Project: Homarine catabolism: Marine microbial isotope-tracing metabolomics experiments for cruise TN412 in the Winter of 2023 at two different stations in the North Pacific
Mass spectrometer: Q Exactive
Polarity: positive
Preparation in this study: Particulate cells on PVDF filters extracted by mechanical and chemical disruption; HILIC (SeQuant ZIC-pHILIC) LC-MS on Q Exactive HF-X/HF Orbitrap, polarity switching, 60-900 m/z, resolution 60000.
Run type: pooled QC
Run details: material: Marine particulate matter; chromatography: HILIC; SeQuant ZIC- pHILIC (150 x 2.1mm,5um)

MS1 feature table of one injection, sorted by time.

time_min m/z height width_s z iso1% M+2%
7.09 189.114 3.2e5 5 - - -
7.09 129.102 3.1e5 4 - - -
7.09 180.088 3.0e5 5 - - -
7.09 87.056 3.0e5 5 - - -
7.09 178.098 3.0e5 5 - - -
7.09 166.109 3.0e5 4 - - -
7.09 209.103 2.9e5 5 - - -
7.09 236.114 2.9e5 5 - - -
7.09 143.082 2.9e5 4 - - -
7.09 219.099 2.9e5 5 - - -
7.09 182.093 2.8e5 5 - - -
7.09 218.104 2.8e5 5 - - -
7.09 223.119 2.8e5 4 - - -
7.09 180.113 2.8e5 5 - - -
7.09 146.093 2.8e5 4 - - -
7.09 81.045 2.7e5 49 - - -
7.09 138.077 2.7e5 5 - - -
7.09 199.119 2.6e5 4 - - -
7.09 224.114 2.6e5 5 - - -
7.09 195.088 2.6e5 5 - - -
7.09 235.130 2.6e5 5 - - -
7.09 155.082 2.6e5 5 - - -
7.09 205.120 2.5e5 5 - - -
7.09 185.103 2.5e5 4 - - -
7.09 229.120 2.4e5 5 - - -
7.09 144.077 2.4e5 4 - - -
7.09 192.088 2.4e5 4 - - -
7.09 187.098 2.4e5 5 - - -
7.09 203.104 2.3e5 5 - - -
7.09 125.038 2.3e5 18 - - -
7.09 141.066 2.3e5 5 - - -
7.09 210.135 2.3e5 4 - - -
7.09 173.103 2.3e5 4 - - -
7.09 129.066 2.3e5 5 - - -
7.09 249.146 2.2e5 5 - - -
7.09 157.097 2.2e5 4 - - -
7.09 150.066 2.2e5 4 - - -
7.09 196.108 2.2e5 6 - - -
7.09 247.131 2.2e5 5 - - -
7.09 127.098 2.2e5 4 - - -
7.09 246.135 2.1e5 5 - - -
7.09 250.130 2.1e5 5 - - -
7.09 171.088 2.1e5 4 - - -
7.09 238.130 2.0e5 4 - - -
7.09 273.146 2.0e5 5 - - -
7.09 219.124 2.0e5 5 - - -
7.09 111.067 2.0e5 5 - - -
7.09 261.146 2.0e5 5 - - -
7.09 135.067 2.0e5 6 - - -
7.09 219.135 2.0e5 5 - - -
7.09 121.076 1.9e5 4 - - -
7.09 71.061 1.9e5 4 - - -
7.09 182.129 1.8e5 4 - - -
7.09 157.109 1.8e5 5 - - -
7.09 277.141 1.8e5 5 - - -
7.09 243.135 1.8e5 5 - - -
7.09 156.113 1.8e5 5 - - -
7.09 85.040 1.8e5 5 - - -
7.09 209.115 1.8e5 5 - - -
7.09 191.104 1.7e5 5 - - -
7.09 123.092 1.7e5 5 - - -
7.09 177.077 1.7e5 5 - - -
7.09 222.099 1.7e5 5 - - -
7.09 251.126 1.7e5 5 - - -
7.09 206.140 1.7e5 5 - - -
7.09 162.103 1.6e5 5 - - -
7.09 193.120 1.6e5 5 - - -
7.09 198.099 1.6e5 4 - - -
7.09 107.061 1.6e5 5 - - -
7.09 120.056 1.6e5 7 - - -
7.09 225.135 1.6e5 5 - - -
7.09 263.125 1.6e5 5 - - -
7.09 186.124 1.6e5 4 - - -
7.09 256.131 1.5e5 5 - - -
7.09 168.088 1.5e5 4 - - -
7.09 100.087 1.5e5 4 - - -
7.09 244.131 1.5e5 5 - - -
7.09 245.115 1.5e5 5 - - -
7.09 221.104 1.5e5 4 - - -
7.09 215.104 1.5e5 4 - - -
7.09 244.120 1.5e5 5 - - -
7.09 141.102 1.4e5 4 - - -
7.09 226.130 1.4e5 5 - - -
7.09 217.108 1.4e5 5 - - -
7.09 265.141 1.4e5 5 - - -
7.09 198.124 1.4e5 5 - - -
7.09 218.140 1.4e5 4 - - -
7.09 191.129 1.4e5 5 - - -
7.09 232.131 1.4e5 5 - - -
7.09 139.062 1.3e5 6 - - -
7.09 201.114 1.3e5 5 - - -
7.09 214.109 1.3e5 5 - - -
7.09 210.099 1.3e5 5 - - -
7.09 184.120 1.3e5 5 - - -
7.09 181.072 1.3e5 5 - - -
7.09 230.104 1.3e5 5 - - -
7.09 144.069 1.3e5 17 - - -
7.09 69.045 1.2e5 7 - - -
7.09 262.130 1.2e5 5 - - -
7.09 300.157 1.2e5 5 - - -
7.09 223.130 1.2e5 4 - - -
7.09 252.146 1.2e5 6 - - -
7.09 275.125 1.2e5 5 - - -
7.09 288.157 1.2e5 5 - - -
7.09 180.124 1.2e5 5 - - -
7.09 286.141 1.2e5 5 - - -
7.09 270.146 1.2e5 5 - - -
7.09 255.135 1.2e5 6 - - -
7.09 194.093 1.1e5 5 - - -
7.09 187.119 1.1e5 5 - - -
7.09 262.141 1.1e5 5 - - -
7.09 160.087 1.1e5 5 - - -
7.09 236.151 1.1e5 5 - - -
7.09 258.146 1.1e5 5 - - -
7.09 260.126 1.1e5 5 - - -
7.09 127.051 1.1e5 5 - - -
7.09 207.099 1.1e5 4 - - -
7.09 109.040 1.1e5 5 - - -
7.09 221.140 1.1e5 7 - - -
7.09 118.062 1.1e5 5 - - -
7.09 237.135 1.1e5 6 - - -
7.09 230.115 1.0e5 5 - - -
7.09 143.093 1.0e5 4 - - -
7.09 190.098 1.0e5 8 - - -
7.09 166.072 1.0e5 5 - - -
7.09 231.124 1.0e5 5 - - -
7.09 207.088 1.0e5 5 - - -
7.09 130.061 1.0e5 5 - - -
7.09 227.114 1.0e5 7 - - -
7.09 235.119 9.9e4 5 - - -
7.09 212.033 9.8e4 155 - - -
7.09 245.151 9.6e4 5 - - -
7.09 289.141 9.5e4 5 - - -
7.09 264.146 9.4e4 4 - - -
7.09 204.088 9.4e4 11 - - -
7.09 246.146 9.3e4 6 - - -
7.09 237.110 9.3e4 4 - - -
7.09 258.135 9.2e4 8 - - -
7.09 115.051 9.1e4 5 - - -
7.09 180.077 9.1e4 6 - - -
7.09 203.093 9.0e4 5 - - -
7.09 233.151 9.0e4 4 - - -
7.09 235.081 8.9e4 77 - - -
7.09 174.087 8.9e4 4 - - -
7.09 127.062 8.6e4 5 - - -
7.09 135.056 8.5e4 8 - - -
7.09 200.093 8.5e4 7 - - -
7.09 168.124 8.4e4 5 - - -
7.09 207.136 8.4e4 6 - - -
7.09 253.141 8.3e4 4 - - -
7.09 263.162 8.3e4 5 - - -
7.09 202.922 8.2e4 5 - - -
7.09 187.108 7.9e4 5 - - -
7.09 254.125 7.9e4 7 - - -
7.09 227.104 7.8e4 5 - - -
7.09 231.099 7.8e4 5 - - -
7.09 156.088 7.6e4 4 - - -
7.09 93.045 7.6e4 6 - - -
7.09 287.162 7.6e4 5 - - -
7.09 173.092 7.5e4 6 - - -
7.09 257.151 7.4e4 7 - - -
7.09 103.051 7.3e4 7 - - -
7.09 276.157 7.2e4 8 - - -
7.09 248.126 7.2e4 5 - - -
7.09 186.088 7.1e4 5 - - -
7.09 176.082 7.1e4 5 - - -
7.09 82.066 7.0e4 24 - - -
7.09 276.146 7.0e4 5 - - -
7.09 248.151 6.9e4 5 - - -
7.09 257.115 6.6e4 5 - - -
7.09 272.126 6.4e4 14 - - -
7.09 195.099 6.3e4 6 - - -
7.09 218.115 6.3e4 8 - - -
7.09 255.145 6.2e4 4 - - -
7.09 68.050 6.1e4 8 - - -
7.09 94.547 5.9e4 9 - - -
7.09 239.150 5.8e4 16 - - -
7.09 242.115 5.8e4 10 - - -
7.09 327.168 5.3e4 11 - - -
7.09 249.110 5.2e4 7 - - -
7.11 176.093 3.9e5 5 - - -
7.11 232.119 3.7e5 9 - - -
7.11 161.082 3.6e5 4 - - -
7.11 134.071 3.5e5 5 - - -
7.11 196.119 3.0e5 5 - - -
7.11 188.093 2.7e5 5 - - -
7.11 168.077 2.5e5 5 - - -
7.11 233.115 2.3e5 5 - - -
7.11 259.131 2.2e5 5 - - -
7.11 173.082 2.1e5 12 - - -
7.11 221.115 2.1e5 5 - - -
7.11 123.056 2.1e5 6 - - -
7.11 142.061 2.1e5 6 - - -
7.11 231.135 2.0e5 5 - - -
7.11 96.056 1.9e5 5 - - -
7.11 100.040 1.6e5 17 - - -
7.11 174.078 1.2e5 5 - - -
7.11 170.104 1.2e5 5 - - -
7.11 248.114 1.1e5 4 - - -
7.11 230.140 1.0e5 4 - - -
7.11 271.130 1.0e5 5 - - -
7.11 241.120 9.9e4 8 - - -
7.11 132.077 9.2e4 5 - - -
7.11 228.124 8.6e4 6 - - -
7.11 162.077 8.5e4 8 - - -
7.11 274.141 8.4e4 5 - - -
7.11 279.157 8.4e4 5 - - -
7.11 114.055 7.9e4 5 - - -
7.11 298.141 7.4e4 5 - - -
7.11 129.077 7.1e4 6 - - -
7.11 142.073 6.3e4 10 - - -
7.11 159.088 6.2e4 10 - - -
7.11 240.109 5.7e4 12 - - -
7.11 72.045 5.4e4 21 - - -
7.12 173.129 2.8e5 19 - - -
7.18 150.078 2.1e5 17 - - -
7.20 202.109 1.7e5 6 - - -
7.20 119.082 1.2e5 5 - - -
7.26 138.043 1.4e5 17 - - -
7.29 228.098 1.5e5 15 - - -
7.29 250.080 8.5e4 16 - - -
7.34 212.139 9.8e4 25 - - -
7.35 220.120 4.3e5 4 - - -
7.35 166.098 4.2e5 4 - - -
7.35 181.109 4.2e5 4 - - -
7.35 141.077 4.1e5 5 - - -
7.35 89.072 4.1e5 4 - - -
7.35 111.092 4.0e5 4 - - -
7.35 116.082 4.0e5 4 - - -
7.35 108.056 3.9e5 4 - - -
7.35 217.120 3.8e5 6 - - -
7.35 202.109 3.7e5 4 - - -
7.35 138.066 3.7e5 5 - - -
7.35 165.077 3.7e5 4 - - -
7.35 87.092 3.6e5 4 - - -
7.35 148.087 3.5e5 4 - - -
7.35 131.082 3.5e5 4 - - -
7.35 145.097 3.4e5 4 - - -
7.35 127.087 3.3e5 5 - - -
7.35 156.077 3.2e5 5 - - -
7.35 114.067 3.1e5 5 - - -
7.35 206.104 3.1e5 6 - - -
7.35 176.093 3.1e5 4 - - -
7.35 100.051 3.0e5 5 - - -
7.35 138.103 3.0e5 4 - - -
7.35 111.056 3.0e5 5 - - -
7.35 164.082 2.9e5 4 - - -
7.35 177.114 2.9e5 4 - - -
7.35 150.103 2.9e5 4 - - -
7.35 113.082 2.9e5 4 - - -
7.35 205.109 2.8e5 4 - - -
7.35 109.076 2.8e5 5 - - -
7.35 161.082 2.7e5 7 - - -
7.35 196.120 2.7e5 4 - - -
7.35 168.113 2.7e5 4 - - -
7.35 197.104 2.5e5 6 - - -
7.35 192.125 2.5e5 4 - - -
7.35 191.093 2.4e5 6 - - -
7.35 188.093 2.4e5 4 - - -
7.35 153.077 2.4e5 4 - - -
7.35 216.125 2.4e5 4 - - -
7.35 143.082 2.3e5 4 - - -
7.35 183.124 2.3e5 4 - - -
7.35 195.124 2.3e5 4 - - -
7.35 219.099 2.2e5 4 - - -
7.35 158.093 2.2e5 4 - - -
7.35 142.098 2.2e5 5 - - -
7.35 134.071 2.2e5 6 - - -
7.35 180.088 2.1e5 5 - - -
7.35 139.087 2.1e5 4 - - -
7.35 152.093 2.1e5 4 - - -
7.35 178.098 2.1e5 6 - - -
7.35 146.093 2.0e5 4 - - -
7.35 209.104 2.0e5 4 - - -
7.35 235.131 2.0e5 4 - - -
7.35 234.135 1.9e5 5 - - -
7.35 222.135 1.9e5 4 - - -
7.35 224.114 1.9e5 4 - - -
7.35 231.135 1.9e5 4 - - -
7.35 184.108 1.8e5 6 - - -
7.35 204.125 1.8e5 6 - - -
7.35 236.114 1.8e5 5 - - -
7.35 211.119 1.8e5 6 - - -
7.35 195.088 1.8e5 5 - - -
7.35 189.114 1.7e5 6 - - -
7.35 172.108 1.7e5 4 - - -
7.35 150.066 1.7e5 4 - - -
7.35 123.056 1.7e5 5 - - -
7.35 182.093 1.7e5 6 - - -
7.35 187.098 1.7e5 4 - - -
7.35 247.131 1.6e5 4 - - -
7.35 153.114 1.6e5 6 - - -
7.35 233.115 1.6e5 4 - - -
7.35 129.066 1.6e5 5 - - -
7.35 183.088 1.6e5 6 - - -
7.35 142.061 1.6e5 6 - - -
7.35 259.130 1.6e5 4 - - -
7.35 173.082 1.6e5 6 - - -
7.35 192.088 1.6e5 6 - - -
7.35 166.109 1.6e5 4 - - -
7.35 135.067 1.5e5 5 - - -
7.35 229.120 1.5e5 4 - - -
7.35 96.056 1.5e5 5 - - -
7.35 141.066 1.5e5 5 - - -
7.35 138.077 1.4e5 6 - - -
7.35 203.104 1.4e5 4 - - -
7.35 199.119 1.4e5 4 - - -
7.35 99.092 1.4e5 5 - - -
7.35 129.103 1.4e5 4 - - -
7.35 221.115 1.4e5 4 - - -
7.35 168.077 1.4e5 5 - - -
7.35 85.040 1.4e5 4 - - -
7.35 185.103 1.3e5 5 - - -
7.35 180.113 1.3e5 4 - - -
7.35 219.135 1.3e5 6 - - -
7.35 223.119 1.3e5 6 - - -
7.35 205.120 1.3e5 6 - - -
7.35 191.104 1.3e5 4 - - -
7.35 111.067 1.3e5 4 - - -
7.35 174.078 1.3e5 4 - - -
7.35 219.124 1.2e5 4 - - -
7.35 243.136 1.2e5 4 - - -
7.35 238.130 1.2e5 6 - - -
7.35 198.099 1.2e5 4 - - -
7.35 210.135 1.2e5 5 - - -
7.35 265.141 1.1e5 5 - - -
7.35 273.146 1.1e5 4 - - -
7.35 156.113 1.1e5 4 - - -
7.35 245.115 1.1e5 6 - - -
7.35 186.124 1.1e5 5 - - -
7.35 248.115 1.0e5 4 - - -
7.35 155.082 1.0e5 6 - - -
7.35 223.130 1.0e5 4 - - -
7.35 277.141 1.0e5 4 - - -
7.35 121.076 1.0e5 4 - - -
7.35 210.099 1.0e5 4 - - -
7.35 241.120 1.0e5 4 - - -
7.35 162.103 1.0e5 4 - - -
7.35 168.088 9.9e4 5 - - -
7.35 249.146 9.9e4 6 - - -
7.35 246.135 9.9e4 4 - - -
7.35 215.104 9.6e4 6 - - -
7.35 256.131 9.5e4 6 - - -
7.35 181.072 9.5e4 5 - - -
7.35 71.061 9.4e4 5 - - -
7.35 261.146 9.1e4 4 - - -
7.35 204.088 9.1e4 4 - - -
7.35 177.077 9.1e4 6 - - -
7.35 118.062 9.1e4 5 - - -
7.35 221.104 9.0e4 4 - - -
7.35 244.131 8.9e4 5 - - -
7.35 275.125 8.8e4 5 - - -
7.35 180.125 8.6e4 5 - - -
7.35 258.146 8.5e4 4 - - -
7.35 127.050 8.5e4 6 - - -
7.35 127.098 8.5e4 4 - - -
7.35 194.093 8.2e4 5 - - -
7.35 130.061 8.2e4 4 - - -
7.35 182.129 8.1e4 8 - - -
7.35 255.135 7.9e4 4 - - -
7.35 201.114 7.6e4 5 - - -
7.35 262.142 7.6e4 7 - - -
7.35 279.158 7.6e4 5 - - -
7.35 141.102 7.5e4 5 - - -
7.35 203.093 7.5e4 4 - - -
7.35 107.061 7.4e4 5 - - -
7.35 222.099 7.4e4 4 - - -
7.35 139.062 7.4e4 5 - - -
7.35 207.088 7.2e4 7 - - -
7.35 200.093 7.1e4 4 - - -
7.35 192.113 6.8e4 4 - - -
7.35 230.104 6.8e4 5 - - -
7.35 132.077 6.7e4 6 - - -
7.35 270.146 6.6e4 4 - - -
7.35 300.157 6.5e4 4 - - -
7.35 162.077 6.5e4 7 - - -
7.35 160.087 6.2e4 5 - - -
7.35 166.073 5.9e4 8 - - -
7.35 227.104 5.7e4 5 - - -
7.35 288.157 5.6e4 4 - - -
7.35 180.077 5.4e4 4 - - -
7.35 209.140 5.0e4 5 - - -
7.37 218.104 1.6e5 6 - - -
7.37 171.088 1.6e5 5 - - -
7.37 263.125 9.4e4 6 - - -
7.37 250.130 8.4e4 5 - - -
7.37 274.141 7.8e4 4 - - -
7.37 276.157 5.3e4 4 - - -
7.37 232.131 4.9e4 5 - - -
7.40 127.073 3.6e5 4 - - -
7.41 113.110 1.5e5 7 - - -
7.43 88.076 4.3e5 26 - - -
7.45 133.099 5.9e4 19 - - -
7.48 326.056 8.6e4 12 - - -
7.49 207.171 6.1e4 12 - - -
7.52 183.124 4.3e5 5 - - -
7.52 196.119 4.1e5 3 - - -
7.52 191.093 4.0e5 9 - - -
7.52 109.076 4.0e5 4 - - -
7.52 151.144 4.0e5 9 1 9 -
